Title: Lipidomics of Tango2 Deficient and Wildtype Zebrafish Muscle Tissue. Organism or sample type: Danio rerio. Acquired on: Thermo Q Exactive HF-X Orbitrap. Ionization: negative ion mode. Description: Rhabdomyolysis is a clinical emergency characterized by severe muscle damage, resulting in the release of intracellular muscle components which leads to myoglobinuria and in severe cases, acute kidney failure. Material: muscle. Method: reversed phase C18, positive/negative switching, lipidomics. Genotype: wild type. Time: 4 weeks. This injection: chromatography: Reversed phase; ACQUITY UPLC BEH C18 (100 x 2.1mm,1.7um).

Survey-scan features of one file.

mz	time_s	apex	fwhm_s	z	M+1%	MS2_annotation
237.0918	68	1.0e7	8	-	-
201.8020	68	1.0e7	5	-	-
377.0866	68	4.2e6	5	-	-
531.3011	69	7.6e8	9	1	31
589.2602	69	5.1e7	5	1	33
267.0742	69	4.7e7	8	1	11
1085.5920	69	1.8e7	5	1	55
678.2981	69	1.2e7	5	1	35
529.2854	69	1.2e7	6	1	26
1063.6099	69	9.0e6	5	1	58
294.0852	69	6.6e6	8	1	10
282.0851	69	4.6e6	8	-	-
325.0329	69	3.8e6	5	-	-
667.2773	69	3.1e6	5	1	30
599.2891	70	2.4e7	6	1	36
605.2342	70	2.4e7	5	1	24
1101.5655	70	1.2e7	6	1	58
534.3006	70	8.6e6	9	1	24
694.2720	70	5.5e6	5	-	-
684.3526	70	5.5e6	6	1	38
821.3648	70	4.7e6	5	1	42
615.2628	71	1.5e7	12	1	34
631.3483	71	3.8e6	15	1	37
700.3271	71	3.4e6	12	-	-
354.1390	74	2.4e7	11	1	18
513.2903	74	4.8e6	7	-	-
515.3061	75	2.6e7	5	1	30
356.1548	75	5.1e6	7	1	30
265.1485	109	1.8e7	13	1	15
560.3009	109	8.1e6	17	1	34	LPC 18:4, C26H46NO7P [M+HCOO]-
500.2796	109	6.2e6	17	1	29
297.1536	109	3.4e6	24	1	19
472.2479	115	6.3e6	17	1	25	LPE 18:4, C23H40NO7P [M-H]-
586.3166	120	1.1e7	19	1	31	LPC 20:5, C28H48NO7P [M+HCOO]-
526.2951	120	8.8e6	19	1	29	C27H45NO7P-
309.1748	123	5.2e6	12	1	15
562.3164	124	3.0e7	19	1	31	LPC 18:3, C26H48NO7P [M+HCOO]-
502.2951	124	2.5e7	18	1	27	C25H45NO7P-
325.1850	124	2.0e7	40	1	18
311.1694	124	1.3e7	28	1	18
277.2178	124	7.0e6	18	1	17
498.2638	126	7.4e6	16	1	27	LPE 20:5, C25H42NO7P [M-H]-
474.2636	130	1.9e7	19	1	29	LPE 18:3, C23H42NO7P [M-H]-
353.2011	130	3.7e6	14	1	22
612.3322	138	2.0e7	19	1	36
552.3110	138	1.3e7	20	1	35	C29H47NO7P-
588.3324	138	4.6e6	22	1	33	LPC 20:4, C28H50NO7P [M+HCOO]-
538.3164	139	4.4e6	22	1	33
478.2950	139	4.1e6	20	1	23	C23H45NO7P-
327.2337	139	3.2e6	19	1	27
524.2794	145	1.6e7	19	1	29	LPE 22:6, C27H44NO7P [M-H]-
293.1799	145	7.4e6	18	1	16
564.3322	152	1.7e7	21	1	33	LPC 18:2, C26H50NO7P [M+HCOO]-
279.2335	152	4.4e6	19	1	19
504.3109	153	1.4e7	21	1	31	C25H47NO7P-
500.2796	154	4.7e6	21	1	30
476.2793	161	1.0e7	19	1	27	LPE 18:2, C23H44NO7P [M-H]-
339.2006	168	5.8e6	35	1	23
476.1200	184	4.8e6	21	-	-
473.2837	185	9.2e7	14	1	31
540.3322	189	2.8e7	22	1	27
480.3107	189	2.4e7	20	1	25
255.2335	189	4.5e6	19	-	-
566.3478	198	3.6e7	21	1	28	LPC 18:1, C26H52NO7P [M+HCOO]-
506.3263	198	2.9e7	21	1	26
281.2492	198	8.7e6	23	1	19
526.1358	204	5.2e6	19	1	29
681.2982	208	1.1e7	25	1	38
671.2695	208	8.0e6	24	1	36
478.2950	210	3.2e7	29	1	26	LPE 18:1, C23H46NO7P [M-H]-
513.3702	210	1.6e7	21	1	26
573.3918	210	1.5e7	21	1	32
288.2932	212	3.7e6	22	-	-
452.2794	216	6.4e6	21	1	24	LPE 16:0, C21H44NO7P [M-H]-
546.3216	217	6.1e6	20	1	33
502.1359	218	4.3e6	12	1	27
485.3389	221	3.6e7	19	1	25
301.2180	228	4.3e6	17	1	24
462.0601	228	3.7e6	13	1	26
478.1356	233	6.6e6	10	1	25
438.0598	238	1.0e7	16	-	-
440.0567	241	8.6e6	16	1	21
789.5004	247	4.3e6	12	1	52
327.2337	259	1.1e7	16	1	26
488.0757	259	9.4e6	17	1	29
815.5165	270	8.1e6	10	1	53
464.0755	280	3.3e6	16	1	25
508.3420	283	9.1e6	18	1	29	C25H51NO7P-
568.3636	283	8.5e6	17	1	30
454.1358	285	4.5e6	20	-	-
791.5164	286	2.4e7	10	1	47
480.1513	293	7.6e6	17	1	26
635.2926	294	5.9e6	11	1	34
480.3107	297	1.8e7	17	1	25
841.5323	297	1.2e7	10	1	56
440.0755	297	6.4e6	16	1	20
487.1966	303	5.2e6	17	1	30
414.1662	303	3.5e6	16	1	22
817.5317	315	4.1e6	10	1	56
767.5161	319	3.7e6	12	1	46
793.5319	334	1.8e7	9	1	47
418.0725	353	1.2e7	14	-	-
355.1592	353	5.9e6	14	1	22
420.0693	354	3.7e6	13	1	18
423.3855	355	4.6e6	13	1	27
416.0756	357	1.3e7	14	1	19
265.1485	360	1.2e7	15	1	12
293.1800	360	4.2e6	17	1	13
442.0913	364	2.9e7	13	1	21
381.1749	364	6.1e6	13	1	26
446.0848	365	8.1e6	13	1	22
281.2492	365	3.7e6	14	1	22
465.3054	375	5.1e6	15	1	32
769.5318	379	3.9e7	8	1	49
795.5477	385	4.4e7	10	1	51
783.5479	401	4.3e6	10	1	51
844.5162	433	3.2e6	11	1	57
465.4323	438	3.2e6	16	1	36
865.5052	441	1.5e8	7	1	53
797.5634	441	1.9e7	7	1	49
444.1069	441	1.8e7	11	1	21
448.1005	441	5.4e6	11	1	22
293.1800	441	3.7e6	12	-	-
383.1906	444	5.7e6	10	1	26
820.5164	445	2.2e7	11	1	49
760.4947	445	1.1e7	11	1	49	C43H72NO8P [M-H]-
265.1486	445	8.9e6	12	1	16
283.2650	445	5.7e6	8	1	20
429.1554	445	3.6e6	8	1	22
765.4737	446	8.4e6	12	1	51	PG 36:6, C42H71O10P [M-H]-
495.4432	446	3.4e6	11	1	33	C31H59O4-
870.5314	457	9.2e6	11	1	60
810.5112	457	4.3e6	11	1	50
732.4635	460	4.9e6	10	1	46	PE 36:7, C41H68NO8P [M-H]-
846.5319	468	4.5e7	10	1	52
786.5104	468	1.9e7	10	1	52	C45H74NO8P [M-H]-
782.4788	471	6.5e6	11	1	50	PE 40:10, C45H70NO8P [M-H]-
822.5319	479	9.2e7	10	1	51	PC 36:6, C44H76NO8P [M+HCOO]-
762.5102	479	4.2e7	10	1	48
796.5160	479	6.7e6	12	1	48	PC 34:5, C42H74NO8P [M+HCOO]-
867.5206	479	4.6e6	11	1	55	PG 44:11, C50H77O10P [M-H]-
736.4944	479	3.1e6	15	1	39	C41H72NO8P [M-H]-
896.5474	481	2.9e7	9	1	55
836.5262	481	1.1e7	9	1	53
758.4788	485	2.1e7	10	1	44	PE 38:8, C43H70NO8P [M-H]-
878.5001	490	1.8e7	27	1	57
767.4894	490	3.5e6	9	1	41	PG 36:5, C42H73O10P [M-H]-
872.5472	493	7.7e7	9	1	54	C48H78NO8P [M+HCOO]-
812.5266	493	3.3e7	9	1	51
734.4788	494	1.6e7	9	1	45	PE 36:6, C41H70NO8P [M-H]-
808.4949	496	4.7e7	9	1	52	PE 42:11, C47H72NO8P [M-H]-
848.5476	496	1.4e7	9	1	50
788.5260	496	6.1e6	9	1	53
628.4634	498	1.0e7	9	1	36
796.5166	498	5.2e6	11	1	44	PC 34:5, C42H74NO8P [M+HCOO]-
922.5633	504	1.1e8	8	1	61
862.5423	504	3.6e7	8	1	61
912.5339	504	3.1e6	8	1	65
772.5160	505	6.5e6	8	1	43	PC 32:3, C40H74NO8P [M+HCOO]-
712.4944	505	3.3e6	8	1	48
784.4945	508	6.8e7	9	1	51	PE 40:9, C45H72NO8P [M-H]-
898.5632	508	2.3e7	8	1	59
838.5439	508	7.5e6	9	1	56
507.4793	508	5.3e6	11	1	35
810.5334	509	3.6e6	12	1	48
798.5316	510	3.1e7	9	1	50
738.5103	510	1.5e7	9	1	45	C41H74NO8P [M-H]-
902.5581	510	3.9e6	8	1	52
848.5475	512	6.7e7	9	1	53	C46H78NO8P [M+HCOO]-
788.5265	512	2.8e7	9	1	53	C45H76NO8P [M-H]-
874.5624	512	6.9e6	8	-	-
814.5416	512	3.0e6	8	1	46
1638.0581	514	5.1e6	7	1	115
855.5050	516	7.0e6	8	1	46	PI 36:5, C45H77O13P [M-H]-
1670.0268	517	1.3e7	7	1	105
902.4979	517	5.5e6	9	1	63
834.5108	518	3.5e8	9	1	53	PE 44:12, C49H74NO8P [M-H]-
881.5209	518	1.8e7	9	1	53	PI 38:6, C47H79O13P [M-H]-
1614.0575	520	1.3e7	8	1	99
537.4902	520	3.3e6	9	1	42	C34H65O4-
898.5631	521	1.3e7	9	1	66	C51H81NO10P-
838.5435	521	4.8e6	7	-	-
824.5476	522	1.4e8	8	1	51	C44H78NO8P [M+HCOO]-
764.5259	522	6.4e7	8	1	48
810.5098	522	3.7e7	8	1	52	PE 42:10, C47H74NO8P [M-H]-
1604.0940	522	5.7e6	7	1	97
1590.0564	522	3.4e6	9	1	100
924.5787	524	8.7e6	9	1	61
831.5059	524	3.8e6	9	1	50	PI 34:3, C43H77O13P [M-H]-
864.5585	524	3.1e6	8	1	63
760.4946	526	4.3e7	8	1	48	PE 38:7, C43H72NO8P [M-H]-
857.5211	526	2.4e7	9	1	49	PI 36:4, C45H79O13P [M-H]-
786.5338	526	5.0e6	16	1	50
710.4787	526	4.6e6	11	1	43
916.5749	526	3.3e6	8	1	55
900.5752	528	3.9e6	15	1	55
836.5512	529	5.4e6	7	-	-
874.5629	534	1.2e8	8	1	53
814.5424	534	4.7e7	9	1	52	C47H78NO8P [M-H]-
810.5102	534	3.0e7	8	1	49	PE 42:10, C47H74NO8P [M-H]-
743.4897	534	8.7e6	8	1	50	PG 34:3, C40H73O10P [M-H]-
1628.0944	534	3.6e6	8	1	108
1704.1278	534	3.1e6	8	1	110
798.5319	536	6.4e7	9	1	49	PC 34:4, C42H76NO8P [M+HCOO]-
738.5101	536	3.2e7	10	1	46
850.5631	536	2.4e7	10	1	49
769.5048	536	1.2e7	9	1	46	PG 36:4, C42H75O10P [M-H]-
790.5418	536	1.1e7	10	1	42
659.5153	536	5.6e6	9	1	41
719.5362	536	4.9e6	9	1	44	SM 32:1;O2, C37H75N2O6P [M+HCOO]-
726.5097	536	3.6e6	22	1	51
836.5243	537	4.8e7	9	1	54	PE 44:11, C49H76NO8P [M-H]-
736.4946	537	2.9e7	8	1	46	PE 36:5, C41H72NO8P [M-H]-
824.5475	538	7.7e7	10	1	53
764.5259	538	3.6e7	10	1	49
881.5210	538	1.1e7	9	1	58	PI 38:6, C47H79O13P [M-H]-
904.5757	538	3.4e6	8	1	43
812.5499	541	1.6e7	20	1	54
907.5370	541	1.4e7	9	1	57	PI 40:7, C49H81O13P [M-H]-
950.5943	541	1.1e7	8	1	65
752.5257	541	8.3e6	22	1	42
890.5742	541	3.8e6	7	1	52
864.5804	542	5.3e6	5	1	42
924.5785	543	1.0e7	8	1	59
1151.7088	543	3.6e6	8	1	57
778.5157	545	7.0e6	8	1	48
869.5217	545	3.4e6	9	1	52	PI 37:5, C46H79O13P [M-H]-
900.5787	546	1.9e7	8	1	51
840.5588	546	6.6e6	8	1	62
774.5321	547	1.1e7	12	1	45	C41H77NO10P-
793.5053	547	7.0e6	8	1	54	PG 38:6, C44H75O10P [M-H]-
714.5102	547	6.2e6	11	1	43	C39H74NO8P [M-H]-
729.6176	547	4.1e6	12	1	52
880.5722	547	3.1e6	8	1	64
786.5103	549	1.5e8	8	1	49
836.5493	549	1.6e7	7	1	54
762.5098	549	1.3e7	10	1	54	PE 38:6, C43H74NO8P [M-H]-
710.4787	550	1.6e7	8	1	43	PE 34:4, C39H70NO8P [M-H]-
1542.0585	550	3.1e6	10	1	106
876.5780	551	1.1e7	9	1	51
816.5579	551	4.2e6	9	1	53
1566.0611	551	3.2e6	8	1	79
736.4945	553	6.5e7	9	1	48	PE 36:5, C41H72NO8P [M-H]-
744.4997	553	4.5e6	8	-	-
862.5453	554	1.7e7	5	1	68
857.5211	554	1.3e7	9	1	48
918.5903	554	1.2e7	8	1	59
858.5688	554	4.2e6	8	1	59
1516.0420	554	3.9e6	9	1	103
808.5526	554	3.2e6	9	1	48
824.5475	556	2.5e8	9	1	50	PC 36:5, C44H78NO8P [M+HCOO]-
764.5259	556	1.2e8	8	1	44
883.5366	556	3.3e7	9	1	54	PI 38:5, C47H81O13P [M-H]-
836.5253	556	2.3e7	8	1	60	PE 44:11, C49H76NO8P [M-H]-
1604.0942	556	1.4e7	6	1	92
1630.1098	556	1.3e7	8	1	105
697.5311	556	4.7e6	7	1	46
1656.1269	556	4.4e6	8	1	101
757.5525	556	3.6e6	8	1	52	C41H78N2O8P-
673.5308	556	3.3e6	8	1	38
850.5631	558	1.5e8	9	1	54	PC 38:6, C46H80NO8P [M+HCOO]-
790.5421	558	6.4e7	9	1	50
930.5891	559	7.4e6	8	1	60
862.5634	559	5.9e6	9	1	60
812.5240	560	2.7e7	8	1	53
1607.1113	560	6.6e6	11	-	-
1580.0942	560	3.5e6	13	1	87
833.5201	562	4.2e6	18	-	-	PI 34:2, C43H79O13P [M-H]-
894.5908	563	8.2e6	7	1	58
748.4929	563	5.0e6	8	1	42	PE 37:6, C42H72NO8P [M-H]-
834.5684	563	3.6e6	12	1	43
800.5473	564	3.3e8	8	1	48	PC 34:3, C42H78NO8P [M+HCOO]-
740.5258	564	1.6e8	8	1	44
1582.1097	564	2.8e7	9	1	99
1556.0942	564	1.8e7	7	1	94
705.5573	564	1.0e7	8	1	52
859.5367	564	9.6e6	9	1	56
765.5785	564	9.6e6	8	-	-
817.5341	566	3.1e6	9	1	60
826.5631	567	3.2e8	10	1	51
766.5416	567	1.5e8	10	1	49	C43H78NO8P [M-H]-
1608.1238	567	1.5e7	10	1	99
774.5075	567	6.8e6	10	1	61	PE 39:7, C44H74NO8P [M-H]-
812.5471	567	3.6e6	5	1	43	C44H79NO10P-
830.5365	567	3.3e6	9	1	71
902.5941	568	3.0e6	9	1	55
1518.0581	570	9.5e6	6	1	94
724.4951	570	4.5e6	10	-	-	C40H72NO8P [M-H]-
762.5099	571	1.1e8	8	1	50	PE 38:6, C43H74NO8P [M-H]-
736.4946	571	7.8e7	8	1	48	PE 36:5, C41H72NO8P [M-H]-
883.5367	571	5.2e7	8	1	49	PI 38:5, C47H81O13P [M-H]-
745.5058	571	6.5e6	8	1	48	PG 34:2, C40H75O10P [M-H]-
732.5655	572	6.7e6	8	1	42
549.5266	572	5.5e6	6	1	36
866.5941	572	5.2e6	6	1	42
1542.0569	572	4.5e6	5	1	75
944.6051	573	3.1e7	8	1	56
838.5655	573	2.5e7	8	1	52
778.5414	573	1.3e7	8	1	54
884.5841	573	9.9e6	8	1	53
1568.0737	573	7.2e6	8	1	116
842.5339	573	3.5e6	11	1	66
788.5488	575	8.3e6	9	1	49
1632.1258	575	7.2e6	11	1	98
728.5259	575	4.5e6	27	1	55	C40H76NO8P [M-H]-
1644.1247	575	4.3e6	8	1	122
1594.0980	575	3.2e6	10	1	98
850.5630	576	5.5e8	9	1	53
790.5417	576	2.4e8	9	1	51	C45H78NO8P [M-H]-
1656.1268	576	4.8e7	6	1	102
1682.1423	577	2.3e7	6	1	118
770.5148	577	1.4e7	11	-	-
840.5312	577	4.4e6	9	1	56
703.5421	577	3.9e6	9	1	39
763.5618	577	3.8e6	6	1	36
1620.1214	577	3.1e6	13	1	113
876.5784	579	1.8e8	10	1	55	C48H82NO8P [M+HCOO]-
816.5578	579	7.4e7	10	1	52
806.5370	579	1.4e7	8	1	43
1519.0619	579	6.5e6	8	1	75
774.5093	579	5.7e6	6	1	57
1708.1565	579	4.0e6	9	1	114
867.5536	579	3.9e6	11	1	62
218.8878	579	3.2e6	10	-	-
712.4944	580	2.0e8	6	1	44	PE 34:3, C39H72NO8P [M-H]-
859.5364	580	4.4e7	6	1	50	PI 36:3, C45H81O13P [M-H]-
1544.0730	580	1.7e7	9	1	103
795.5206	580	1.5e7	6	1	63	PG 38:5, C44H77O10P [M-H]-
829.5691	580	1.1e7	8	1	32
724.4944	580	1.0e7	6	1	42	PE 35:4, C40H72NO8P [M-H]-
885.5503	580	9.8e6	6	1	52	PI 38:4, C47H83O13P [M-H]-
579.5373	580	7.0e6	9	1	45
277.2178	580	4.4e6	6	-	-
832.5158	580	4.0e6	15	-	-
1478.0263	580	3.5e6	6	1	63
812.5250	580	3.1e6	5	1	39
738.5102	581	6.0e8	6	1	44
771.5203	581	7.2e7	6	1	50	PG 36:3, C42H77O10P [M-H]-
864.5566	581	5.5e7	5	1	59
871.5361	581	2.6e7	5	1	55	PI 37:4, C46H81O13P [M-H]-
797.5344	581	1.3e7	6	1	30
1570.0883	581	9.8e6	9	1	100
265.1484	581	7.3e6	6	1	10
745.5058	581	6.1e6	6	1	59
838.4363	581	5.8e6	6	1	55
786.5099	581	4.1e6	6	-	-
531.2396	581	3.6e6	5	-	-
925.4447	581	3.5e6	6	-	-
820.5158	581	3.4e6	22	1	63
897.5515	581	3.4e6	6	-	-
700.4946	581	3.3e6	6	1	55
847.5358	581	3.1e6	6	1	68
740.5489	582	4.3e8	6	1	43
814.5650	582	5.1e7	9	1	47
754.5413	582	2.4e7	9	1	50
750.5072	582	9.3e6	10	1	49	PE 37:5, C42H74NO8P [M-H]-
806.4994	582	6.7e6	7	1	36
733.5050	582	4.9e6	9	1	36
1508.0724	582	3.9e6	6	1	84
902.5945	583	8.5e6	7	1	53
779.5950	583	4.9e6	9	1	50
840.4750	583	4.4e6	6	1	50
822.5687	583	4.2e6	7	1	58
882.5898	585	6.4e6	7	1	47
719.5720	585	4.6e6	6	-	-
842.5751	585	3.2e6	6	1	43
231.9317	585	3.1e6	9	-	-
856.5511	586	1.4e7	10	1	52
810.5678	588	2.0e7	7	1	54
690.5099	588	1.9e7	9	1	42
836.5830	588	6.6e6	7	1	53
920.6057	588	5.9e6	7	1	51
1468.0399	588	5.7e6	6	1	85
732.4992	588	3.8e6	7	-	-
830.4986	588	3.8e6	9	1	70
762.5101	590	5.0e8	9	1	50
909.5524	590	3.8e7	7	1	50	PI 40:6, C49H83O13P [M-H]-
750.5363	590	2.8e7	7	1	45
1552.0415	590	1.5e7	6	1	100
1526.0254	590	1.4e7	6	1	93
1532.0757	590	5.6e6	9	1	82
218.8803	590	3.8e6	12	-	-
788.5256	591	2.8e8	9	1	52
1570.0872	591	1.4e7	6	1	94
1544.0719	591	1.2e7	7	1	89
1494.0554	591	1.1e7	7	1	108
327.2337	591	4.5e6	6	-	-
1578.0542	591	3.9e6	6	1	100
826.5630	592	1.2e8	7	1	51
766.5418	592	4.7e7	7	1	53
1520.0725	592	9.8e6	7	1	99
1465.0785	592	9.3e6	6	1	106
1596.1099	592	7.8e6	7	1	93
1582.0886	592	6.9e6	6	1	91
1027.8688	592	6.5e6	14	-	-
1608.1096	592	5.2e6	6	1	113
1558.1001	592	4.5e6	10	1	101
1634.1410	592	3.4e6	7	1	86
776.5472	593	1.0e8	11	1	44
864.5784	593	8.8e7	9	1	54
